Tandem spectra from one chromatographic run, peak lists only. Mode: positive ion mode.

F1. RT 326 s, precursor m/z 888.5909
mz,intensity
784.5819,999
702.5594,749
711.4934,458
766.5727,381
184.0732,274
888.5815,194
724.5408,45

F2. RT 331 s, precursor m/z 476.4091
mz,intensity
469.3639,999
431.3524,454
429.3727,216
453.3334,119
167.0697,67

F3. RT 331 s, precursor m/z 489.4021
mz,intensity
469.3644,999
431.3517,845
489.4020,415
59.0633,282
429.3705,226
167.0697,139
453.3304,133
469.3277,97
476.4050,48

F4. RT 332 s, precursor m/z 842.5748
mz,intensity
808.5822,999
826.5936,752
800.5770,471
842.5785,465
184.0730,292
701.5549,194
59.0623,61

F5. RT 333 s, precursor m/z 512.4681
mz,intensity
512.4656,999
447.3459,825
429.3716,771
149.0231,428
447.3808,288
165.0903,185
289.1793,119
307.1874,107
163.1101,55
167.0359,53
209.0816,52
205.1239,46
191.0690,39
327.2043,37

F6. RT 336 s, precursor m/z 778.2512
mz,intensity
754.5365,999
184.0733,566
727.5743,436
749.5570,240
690.5607,231
704.5225,137
690.4818,53
371.1035,52
373.0996,41

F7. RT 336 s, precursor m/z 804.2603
mz,intensity
219.1750,999
801.5530,775
184.0733,392
220.1776,152
784.5267,123
804.2634,111
221.1804,67
787.5347,41

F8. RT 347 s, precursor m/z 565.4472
mz,intensity
565.4556,999
489.3934,901
59.0629,411
429.3735,267
177.0906,48

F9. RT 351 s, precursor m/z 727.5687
mz,intensity
725.5551,999
727.5714,466
666.4791,322
717.5864,303
184.0726,222
542.4888,210
489.3916,65

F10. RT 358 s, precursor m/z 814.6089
mz,intensity
756.5523,999
792.5520,763
814.6057,281
184.0727,253
778.5338,63

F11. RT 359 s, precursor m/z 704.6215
mz,intensity
184.0733,999
185.0760,346
686.5659,71
702.3203,52

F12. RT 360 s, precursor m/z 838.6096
mz,intensity
780.5522,999
806.5670,641
184.0730,336
838.6093,307
820.6187,67

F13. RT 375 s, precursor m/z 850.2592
mz,intensity
832.5825,999
850.2476,425
355.0687,165
371.1005,133
184.0726,97
445.1184,75
429.0871,57
815.2111,52
359.0273,41

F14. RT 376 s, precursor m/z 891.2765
mz,intensity
850.2467,999
832.5810,500
891.2734,449
355.0688,244
850.5940,201
371.0999,197
815.2062,147
445.1187,144
429.0871,110
833.5839,82
359.0273,77
59.0624,68
299.0611,68
373.0795,57
184.0728,49
503.1058,43

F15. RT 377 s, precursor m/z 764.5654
mz,intensity
623.5026,999
732.5526,580
184.0736,396
579.5337,242

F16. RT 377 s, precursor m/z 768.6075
mz,intensity
579.5327,999
751.5469,166
623.5018,135
764.5313,116

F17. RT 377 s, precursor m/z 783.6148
mz,intensity
184.0731,999
185.0759,328
579.5323,293
781.0624,150
124.9997,46

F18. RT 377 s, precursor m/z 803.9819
mz,intensity
783.5707,999
184.0731,798
185.0760,125
782.5662,84

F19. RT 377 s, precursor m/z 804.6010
mz,intensity
783.5703,999
621.4828,444
745.4745,430
184.0726,246
782.5655,244
784.5734,125
599.5027,44

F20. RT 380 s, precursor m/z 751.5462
mz,intensity
184.0731,999
717.5871,679
579.5322,283

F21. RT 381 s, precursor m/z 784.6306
mz,intensity
184.0730,999
185.0759,333
186.0775,140
782.0613,74
782.5653,41

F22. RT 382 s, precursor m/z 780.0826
mz,intensity
184.0734,999
758.5666,493
759.5709,280
760.5743,150
721.4756,74
597.4841,64

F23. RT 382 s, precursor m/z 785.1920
mz,intensity
184.0732,999
782.5671,490
781.5529,308
185.0761,245
186.0775,136
780.5493,80
781.6146,72
758.5690,52

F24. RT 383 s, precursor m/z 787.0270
mz,intensity
184.0727,999
185.0759,305
186.0779,219
784.5702,66

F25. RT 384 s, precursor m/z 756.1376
mz,intensity
184.0733,999
184.0943,201
124.9989,133
125.0092,78

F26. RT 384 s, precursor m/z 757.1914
mz,intensity
184.0728,999
185.0804,75

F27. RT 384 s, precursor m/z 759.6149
mz,intensity
184.0728,999
185.0750,376
757.1428,250
124.9999,98
184.9594,83
497.3415,50
184.8626,50
756.5530,43
86.0976,42

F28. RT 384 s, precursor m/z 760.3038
mz,intensity
184.0729,999
185.0759,343
186.0777,120
758.1404,58

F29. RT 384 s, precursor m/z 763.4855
mz,intensity
184.0737,999
760.5755,990
185.0764,298
186.0775,127
759.5748,58

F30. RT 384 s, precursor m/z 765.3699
mz,intensity
760.5734,999
624.5042,302
184.0728,286
763.5840,238
580.5360,159
185.0757,72
579.5318,54
759.5723,48
186.0780,44

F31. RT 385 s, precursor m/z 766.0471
mz,intensity
760.5746,999
624.5053,730
580.5367,393
184.0733,371
763.5822,250
625.5121,179
579.5345,117
623.5027,82

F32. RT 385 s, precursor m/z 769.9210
mz,intensity
580.5375,999
758.5667,464
766.5708,422
765.5294,278
760.5749,274
184.0729,249
624.5050,210
759.5688,187
579.5323,121
625.5140,103
763.5827,73
721.4756,65
752.5504,55

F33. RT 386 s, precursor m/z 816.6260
mz,intensity
758.5692,999
792.5903,666
184.0732,356
759.5737,177
808.5869,161
809.5878,148
580.5386,99
780.5508,89

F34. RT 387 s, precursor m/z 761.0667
mz,intensity
184.0736,999
185.0765,286
599.5027,197
740.5223,180
186.0778,135

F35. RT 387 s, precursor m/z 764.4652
mz,intensity
760.5740,999
761.5762,680
184.0730,426
623.5005,379
579.5327,255
185.0763,117
186.0774,67

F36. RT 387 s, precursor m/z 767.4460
mz,intensity
758.5681,999
759.5709,414
184.0731,283
764.5300,189
760.5714,146
623.5015,127
579.5317,86
626.5194,82
761.5763,79

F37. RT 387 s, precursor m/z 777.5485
mz,intensity
758.5666,999
759.5687,505
184.0727,215
767.5657,167
626.5193,98
760.5745,51

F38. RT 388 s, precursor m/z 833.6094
mz,intensity
184.0732,999
758.5685,754
759.5711,351
185.0761,116
767.5657,112
626.5200,60

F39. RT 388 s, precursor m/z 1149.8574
mz,intensity
833.5876,999
758.5673,415
759.5707,213
782.5653,164
184.0731,123
783.5700,85

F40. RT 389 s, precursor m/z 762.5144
mz,intensity
575.5019,999
716.5218,612
184.0728,383
186.0772,170
185.0759,160
187.0804,43

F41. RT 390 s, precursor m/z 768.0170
mz,intensity
762.5797,999
759.5709,665
758.5665,470
184.0728,346
760.5729,284
579.5318,109
626.5191,91
761.5746,64
185.0759,59
627.5236,58
575.5013,48
716.5194,42

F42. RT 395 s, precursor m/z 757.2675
mz,intensity
746.5674,999
184.0728,337

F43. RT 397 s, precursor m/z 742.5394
mz,intensity
601.5184,999
742.5450,901
731.6046,282
184.0734,227

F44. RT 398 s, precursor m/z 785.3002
mz,intensity
184.0730,999
185.0756,272
783.0732,143
125.0000,58
184.9604,49

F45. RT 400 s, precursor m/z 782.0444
mz,intensity
184.0733,999
772.5831,938

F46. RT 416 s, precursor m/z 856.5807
mz,intensity
834.5992,999
184.0734,411
856.5792,172

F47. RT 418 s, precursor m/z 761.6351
mz,intensity
184.0731,999
185.0756,315
759.1495,135
124.9999,49
184.9604,48

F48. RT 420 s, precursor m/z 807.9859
mz,intensity
770.6000,999
184.0727,664
787.6009,575
786.5971,496
776.5536,424
788.6034,152
749.5061,102
625.5122,77
387.2876,67
635.5350,62
629.5378,58
185.0753,45

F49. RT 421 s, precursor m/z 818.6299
mz,intensity
810.5972,999
808.5784,805
184.0726,745
760.5808,508
811.5987,392
787.6006,372
786.5938,366
807.5927,176
770.6001,155
812.6040,112
788.6046,93
749.5043,61
625.5120,52
776.5587,49

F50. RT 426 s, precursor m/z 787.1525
mz,intensity
184.0727,999
185.0753,199
785.0815,91
124.9999,81
184.9602,50
784.0764,40

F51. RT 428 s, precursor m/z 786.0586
mz,intensity
184.0730,999
784.0815,170
774.5966,69
184.9602,50
124.9999,49
524.3696,46

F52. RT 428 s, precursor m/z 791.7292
mz,intensity
786.5978,999
184.0733,982

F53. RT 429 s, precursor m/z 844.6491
mz,intensity
836.6139,999
786.5989,689
184.0733,290
844.6479,168

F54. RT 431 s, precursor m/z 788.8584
mz,intensity
184.0730,999
185.0760,360
186.0776,142
718.5720,90
786.0776,77

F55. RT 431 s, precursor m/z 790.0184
mz,intensity
184.0731,999
185.0760,332
186.0771,204

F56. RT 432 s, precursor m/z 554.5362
mz,intensity
536.5301,999
265.2718,377
264.2682,220
266.2747,187
554.5403,152
518.5171,93
283.2821,46

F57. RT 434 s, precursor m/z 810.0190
mz,intensity
184.0736,999
797.6378,244

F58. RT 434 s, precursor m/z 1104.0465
mz,intensity
810.6008,999
534.5239,295
184.0733,229
552.5342,141
809.6486,93
1104.0629,79

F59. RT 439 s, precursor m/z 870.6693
mz,intensity
776.5802,999
812.6136,947
870.6600,261
184.0726,191
385.2726,180
744.5872,79
392.2897,74
635.5383,60

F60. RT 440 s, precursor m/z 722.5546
mz,intensity
579.5342,999
581.5403,798
722.5646,732
720.5673,262
580.5367,121
184.0730,94

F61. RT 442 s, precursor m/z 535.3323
mz,intensity
535.3327,999
147.1152,110
265.2707,108
264.2635,69
235.0415,55
57.0737,46
145.0142,44
264.2737,39
235.0507,19

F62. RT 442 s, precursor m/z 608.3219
mz,intensity
606.3181,999
608.3211,222
279.1149,173
280.1178,162
223.0511,81
336.1814,68
335.1760,49
272.2085,46
573.4844,43
224.0558,43

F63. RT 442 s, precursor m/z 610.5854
mz,intensity
606.3162,999
608.3226,527
280.1168,134
279.1147,128
573.4841,127
336.1780,66
223.0524,58
610.5820,55
281.1203,47
59.0631,44
337.1819,43

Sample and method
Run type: pooled QC
Study: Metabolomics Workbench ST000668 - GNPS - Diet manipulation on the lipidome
